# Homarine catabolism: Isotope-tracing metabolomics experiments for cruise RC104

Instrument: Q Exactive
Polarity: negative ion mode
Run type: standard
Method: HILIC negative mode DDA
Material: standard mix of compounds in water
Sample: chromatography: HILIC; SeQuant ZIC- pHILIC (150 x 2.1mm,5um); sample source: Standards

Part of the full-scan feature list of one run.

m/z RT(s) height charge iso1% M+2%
85.9983 4 8.5e4 - - -
61.9953 14 1.8e6 - - -
61.0007 15 1.5e5 - - -
62.9960 21 1.6e6 - - -
214.0810 21 1.5e5 - - -
61.1149 21 8.7e4 - - -
147.0666 22 9.9e4 - - -
61.0005 27 1.4e5 - - -
61.0169 27 1.2e5 - - -
212.0938 27 1.2e5 - - -
105.9347 27 8.3e4 - - -
61.9953 29 1.7e6 1 1 -
214.0802 30 1.4e5 - - -
61.0168 36 8.9e4 - - -
61.0168 40 9.1e4 - - -
141.0003 40 7.8e4 - - -
62.9960 42 1.9e6 - - -
61.9870 42 7.1e5 - - -
214.0807 42 1.5e5 - - -
61.0005 42 1.3e5 - - -
61.0007 45 1.3e5 - - -
212.0547 45 1.2e5 - - -
145.0509 48 1.2e5 - - -
214.0808 49 1.5e5 - - -
212.0939 49 1.3e5 - - -
61.0169 50 7.8e4 - - -
61.9870 54 6.3e5 - - -
61.0005 54 1.2e5 - - -
61.9953 55 1.5e6 - - -
214.0808 61 1.4e5 - - -
61.0170 67 9.7e4 - - -
214.0806 68 1.3e5 - - -
61.0007 68 1.2e5 - - -
61.9953 72 1.5e6 - - -
61.9870 75 6.2e5 - - -
194.9052 75 9.8e4 - - -
143.9146 75 8.9e4 - - -
117.9275 76 1.4e5 - - -
214.0805 76 1.3e5 - - -
61.0169 76 8.5e4 - - -
116.9273 78 1.3e6 - - -
99.9245 79 1.2e5 - - -
61.0004 81 1.0e5 - - -
298.9428 83 1.3e5 - - -
214.0807 85 1.3e5 - - -
61.1148 85 8.6e4 - - -
61.0169 87 8.2e4 - - -
413.0765 88 1.0e5 - - -
61.9870 90 6.7e5 - - -
121.0508 93 8.5e4 - - -
133.0508 93 7.9e4 - - -
214.0810 98 1.4e5 - - -
61.9870 100 8.1e5 - - -
258.1498 100 5.3e5 1 16 -
157.1224 100 1.5e5 1 10 -
144.9637 100 7.8e4 - - -
261.1342 102 1.9e5 1 16 -
61.0009 104 1.1e5 - - -
61.0169 104 1.0e5 - - -
247.1185 108 4.8e5 1 10 -
143.1067 108 1.3e5 1 13 -
231.0870 110 1.7e5 - - -
161.0809 110 1.1e5 - - -
281.0522 111 2.8e6 1 10 8
149.0268 111 9.0e5 1 5 4
303.0341 112 7.7e4 - - -
61.9870 113 9.7e5 - - -
61.0167 113 1.3e5 - - -
81.0445 115 3.3e5 - - -
61.0005 118 1.3e5 - - -
129.0910 120 1.1e5 - - -
233.1027 121 2.8e5 1 11 -
145.0509 121 2.0e5 1 9 -
61.0177 121 7.8e4 - - -
217.0710 123 1.0e5 - - -
122.0348 123 8.5e4 - - -
131.0352 123 8.4e4 - - -
110.0348 123 7.8e4 - - -
107.0490 124 6.6e5 - - -
215.0919 124 1.4e5 - - -
61.0168 124 1.1e5 - - -
163.0755 129 3.3e5 1 13 -
214.0809 131 1.3e5 - - -
171.0477 132 1.6e6 1 7 4
61.9870 132 1.3e6 - - -
175.0968 133 8.0e5 1 8 -
205.0357 133 6.7e5 1 9 9
127.0576 133 1.9e5 - - -
61.0166 134 9.8e4 - - -
287.0772 136 1.2e5 1 18 -
115.0752 138 1.5e6 1 6 -
73.0282 138 1.2e5 - - -
214.0810 140 1.7e5 - - -
137.0233 141 1.0e7 1 7 -
93.0333 141 2.6e6 1 5 -
201.0762 142 2.2e5 - - -
271.0824 142 1.5e5 - - -
206.0816 142 1.4e5 - - -
229.0713 142 9.2e4 - - -
99.0075 144 1.3e7 1 4 -
161.0810 144 9.6e6 1 8 -
145.0496 144 7.3e6 1 6 -
147.0111 144 3.0e6 1 4 3
62.9960 144 2.8e6 1 1 -
217.0712 144 6.2e5 - - -
61.0005 144 2.4e5 - - -
83.0126 144 1.6e5 - - -
269.0666 144 1.6e5 - - -
91.0208 144 7.9e4 - - -
101.0231 145 3.5e6 1 3 -
61.9951 145 3.1e6 - - -
85.0282 145 2.2e5 - - -
61.9870 146 1.0e7 - - -
131.0702 146 2.8e6 1 5 -
107.0351 146 1.3e6 1 4 -
101.0595 146 5.5e5 - - -
121.0508 146 5.2e5 - - -
187.0604 146 3.0e5 1 6 -
136.0505 146 2.4e5 - - -
148.0506 146 2.4e5 - - -
133.0509 146 2.3e5 - - -
122.0348 146 2.2e5 - - -
163.0616 146 2.1e5 - - -
134.0349 146 1.8e5 - - -
61.1149 146 1.6e5 - - -
66.0085 146 1.6e5 - - -
124.0505 146 1.2e5 - - -
171.0668 146 1.2e5 - - -
175.0617 146 1.2e5 - - -
149.0459 146 1.0e5 - - -
162.0664 146 9.4e4 - - -
189.0774 146 8.5e4 - - -
177.0774 146 8.4e4 - - -
108.0191 146 8.2e4 - - -
109.0395 147 6.7e5 - - -
132.0556 147 5.1e5 - - -
92.0241 147 2.2e5 - - -
61.0009 147 1.4e5 - - -
150.0663 147 1.3e5 - - -
110.0348 147 9.5e4 - - -
68.0129 147 8.8e4 - - -
95.0238 147 8.0e4 - - -
82.0286 148 1.7e5 - - -
65.0132 148 1.4e5 - - -
159.0668 148 1.0e5 - - -
99.0187 148 8.9e4 - - -
65.9973 148 8.4e4 - - -
134.0461 150 4.4e5 - - -
90.9701 151 9.6e4 - - -
61.9870 155 1.7e6 - - -
61.0168 156 1.4e5 - - -
83.0238 157 6.3e5 - - -
131.0352 157 1.7e5 - - -
61.9870 162 1.6e6 - - -
61.0168 166 1.3e5 - - -
121.0283 167 2.0e5 - - -
214.0801 167 1.4e5 - - -
91.0289 170 4.6e5 - - -
82.0398 170 2.9e5 - - -
92.0241 170 2.7e5 - - -
107.0431 170 1.9e5 - - -
123.0552 170 1.8e5 - - -
130.0399 170 1.7e5 - - -
131.0352 170 1.6e5 - - -
133.0509 170 1.5e5 - - -
171.0668 170 1.3e5 - - -
111.0551 170 1.2e5 - - -
122.0348 170 1.0e5 - - -
96.0554 170 1.0e5 - - -
151.0226 171 9.2e4 - - -
125.0345 173 3.4e6 1 5 -
61.9870 173 1.6e6 - - -
241.0827 173 3.9e5 - - -
263.0648 173 9.8e4 1 15 -
304.0785 174 5.0e5 1 11 2
61.0007 175 1.4e5 - - -
149.0267 181 2.1e6 1 5 -
121.0283 182 3.3e5 - - -
141.0003 183 9.6e4 - - -
214.0811 185 1.5e5 - - -
106.0398 188 3.6e6 - - -
91.0289 188 4.0e5 - - -
145.0510 188 2.7e5 1 8 -
120.0555 188 2.3e5 - - -
105.0446 188 2.1e5 - - -
121.0508 188 1.5e5 - - -
118.0399 188 1.3e5 - - -
157.0510 188 1.1e5 - - -
159.0667 188 1.0e5 - - -
186.0778 188 9.4e4 1 9 -
61.0168 190 1.2e5 - - -
212.0546 190 1.1e5 - - -
147.0652 191 7.0e5 1 6 -
212.0938 191 1.2e5 - - -
61.9952 192 1.7e6 - - -
157.0510 193 8.2e4 1 13 -
62.9960 201 1.7e6 - - -
138.0662 203 2.4e5 1 7 -
61.1149 203 9.9e4 - - -
108.0555 204 1.4e5 - - -
61.0005 204 1.4e5 - - -
61.9953 207 1.6e6 - - -
61.0167 210 1.3e5 - - -
61.0168 211 1.4e5 - - -
157.0510 211 1.0e5 - - -
159.0667 211 8.6e4 - - -
121.0283 213 8.6e4 - - -
81.0445 214 3.9e5 - - -
131.0339 217 3.3e5 - - -
212.0944 217 9.4e4 - - -
212.0549 219 1.2e5 - - -
61.9951 221 1.9e6 - - -
62.9960 222 1.7e6 - - -
61.9870 222 1.5e6 - - -
214.0808 222 1.5e5 - - -
135.0494 223 8.3e4 - - -
250.0943 227 1.3e5 - - -
134.0461 230 1.6e6 - - -
164.1072 230 2.1e5 - - -
103.0388 231 5.4e5 1 5 -
118.0398 233 1.3e5 - - -
61.0168 233 8.1e4 - - -
117.0545 235 2.4e5 1 7 -
61.0007 245 1.2e5 - - -
61.9953 246 1.6e6 - - -
61.0007 252 1.2e5 - - -
81.0445 254 3.2e5 - - -
61.0169 257 1.2e5 - - -
214.0810 259 1.4e5 - - -
107.0351 263 5.0e5 - - -
145.0509 263 1.9e5 - - -
111.0551 263 8.4e4 - - -
150.0663 263 7.8e4 - - -
61.0005 264 1.2e5 - - -
80.9155 264 1.0e5 - - -
133.0509 264 9.9e4 - - -
118.0399 268 8.1e4 - - -
92.0241 269 1.7e5 - - -
105.0446 269 1.2e5 - - -
107.0432 269 1.2e5 - - -
121.0508 269 1.1e5 - - -
131.0352 269 8.6e4 - - -
81.0445 271 3.3e5 - - -
130.0399 271 9.8e4 - - -
61.9870 273 1.5e6 - - -
135.0301 279 9.5e5 - - -
61.0007 280 1.1e5 - - -
76.9687 281 1.5e5 - - -
214.0810 283 1.5e5 - - -
61.9953 284 1.6e6 - - -
81.0445 284 3.2e5 - - -
61.0169 284 1.1e5 - - -
145.0509 293 1.4e5 - - -
87.0439 295 5.7e5 1 5 -
115.0389 296 2.5e5 1 6 -
61.0005 296 1.1e5 - - -
61.9953 297 1.5e6 - - -
95.9789 297 1.1e5 - - -
61.0167 299 9.8e4 - - -
61.0007 300 1.3e5 - - -
145.0509 301 1.2e5 - - -
61.9870 302 1.7e6 - - -
214.0808 302 1.4e5 - - -
61.0004 304 1.2e5 - - -
61.9870 308 1.7e6 - - -
197.0422 308 1.7e5 - - -
134.0461 309 4.0e6 - - -
61.0007 310 1.3e5 - - -
135.0495 315 2.1e5 - - -
61.9870 318 1.7e6 - - -
87.0439 318 2.9e5 - - -
61.0169 324 1.3e5 - - -
61.0167 326 1.5e5 - - -
112.0504 333 1.4e6 - - -
316.7389 333 1.9e5 - - -
261.9594 333 1.0e5 - - -
126.9039 338 6.4e6 - - -
61.9870 340 2.0e6 - - -
188.9047 340 1.9e5 - - -
211.8822 340 1.2e5 - - -
145.0509 340 1.2e5 - - -
61.1149 340 1.1e5 - - -
318.7372 340 9.2e4 - - -
61.0170 344 1.2e5 - - -
73.0282 345 1.2e6 - - -
61.9953 359 1.5e6 - - -
214.0810 361 1.3e5 - - -
145.0509 361 8.8e4 - - -
61.9953 369 1.6e6 - - -
145.0510 372 1.3e5 - - -
107.0432 372 8.5e4 - - -
131.0352 372 7.7e4 - - -
61.9953 374 1.6e6 - - -
61.0005 375 1.2e5 - - -
76.9688 376 1.5e5 - - -
214.0801 376 1.5e5 - - -
145.0510 383 1.6e5 - - -
120.0555 383 1.4e5 - - -
105.0446 383 1.3e5 - - -
131.0352 383 8.8e4 - - -
130.0399 383 8.7e4 - - -
61.0169 393 9.9e4 - - -
187.0604 396 9.2e4 - - -
214.0809 399 1.3e5 - - -
118.0399 403 9.2e4 - - -
130.0399 403 8.9e4 - - -
61.0167 408 1.6e5 - - -
61.0008 408 1.5e5 - - -
95.9789 413 1.1e5 - - -
214.0810 416 1.4e5 - - -
61.0168 420 1.4e5 - - -
106.0398 422 3.8e6 1 4 -
107.0351 422 9.8e5 - - -
109.0395 422 7.0e5 1 5 -
132.0556 422 4.6e5 - - -
91.0289 422 4.3e5 - - -
145.0509 422 3.3e5 - - -
120.0555 422 2.1e5 - - -
82.0286 422 2.1e5 - - -
123.0552 422 1.9e5 - - -
111.0551 422 1.9e5 - - -
105.0446 422 1.8e5 - - -
131.0352 422 1.8e5 - - -
163.0617 422 1.7e5 - - -
134.0349 422 1.6e5 - - -
130.0399 422 1.6e5 - - -
124.0505 422 1.6e5 - - -
150.0663 422 1.5e5 - - -
122.0348 422 1.5e5 - - -
171.0667 422 1.5e5 - - -
121.0508 422 1.5e5 - - -
148.0506 422 1.4e5 - - -
157.0510 422 1.3e5 - - -
118.0398 422 1.3e5 - - -
95.0238 422 1.1e5 - - -
108.0191 422 9.5e4 - - -
96.0555 422 9.3e4 - - -
99.0188 422 9.2e4 - - -
147.0666 422 8.8e4 - - -
175.0617 422 8.7e4 - - -
97.0395 422 7.8e4 - - -
61.0169 424 3.0e5 - - -
101.0765 424 1.3e5 - - -
61.0008 426 2.5e5 - - -
101.0420 426 1.3e5 - - -
100.9844 428 1.4e5 - - -
146.9649 429 3.5e5 - - -
61.0360 429 8.5e4 - - -
61.0166 430 3.2e5 - - -
101.0417 430 1.6e5 - - -
101.0039 430 1.1e5 - - -
83.0238 432 6.9e5 - - -
92.0241 432 2.6e5 - - -
82.0398 432 2.5e5 - - -
65.0132 432 2.3e5 - - -
68.0129 432 1.8e5 - - -
136.0506 432 1.6e5 - - -
133.0509 432 1.5e5 - - -
100.7616 432 1.3e5 3 20 -
66.0085 432 1.2e5 - - -
110.0347 432 1.1e5 - - -
159.0667 432 1.1e5 - - -
65.9972 432 1.0e5 - - -
138.0662 432 9.8e4 - - -
134.0713 432 7.8e4 - - -
61.0169 433 3.2e5 - - -
186.0778 433 8.6e4 - - -
87.0439 433 8.6e4 - - -
103.0298 433 8.3e4 - - -
84.0078 438 8.1e4 - - -
101.0043 439 1.7e5 - - -
96.9589 439 1.3e5 - - -
68.0129 439 1.3e5 - - -
61.0008 440 2.8e5 - - -
122.9746 441 4.4e5 - - -
245.0447 441 8.3e4 - - -
182.0485 443 6.8e5 1 7 6
83.0126 443 3.9e5 - - -
101.0231 444 1.1e8 1 4 1
61.9951 444 3.8e6 - - -
62.9960 444 3.2e6 - - -
95.9510 444 3.8e5 - - -
61.0006 444 3.2e5 - - -
100.7618 444 1.5e5 - - -
118.9408 444 1.4e5 - - -
61.0169 445 3.5e5 - - -
244.0494 445 2.9e5 - - -
61.1149 445 2.2e5 - - -
101.2854 445 1.5e5 - - -
101.0765 446 2.0e5 - - -
100.9701 446 1.4e5 - - -
152.0013 446 7.8e4 - - -
100.0392 447 1.3e5 - - -
61.0362 447 8.7e4 - - -
105.9881 449 1.2e5 - - -
157.0149 449 7.7e4 - - -
101.0044 451 1.7e5 - - -
100.7618 451 1.4e5 - - -
101.0420 455 1.4e5 - - -
88.0391 458 8.4e4 - - -
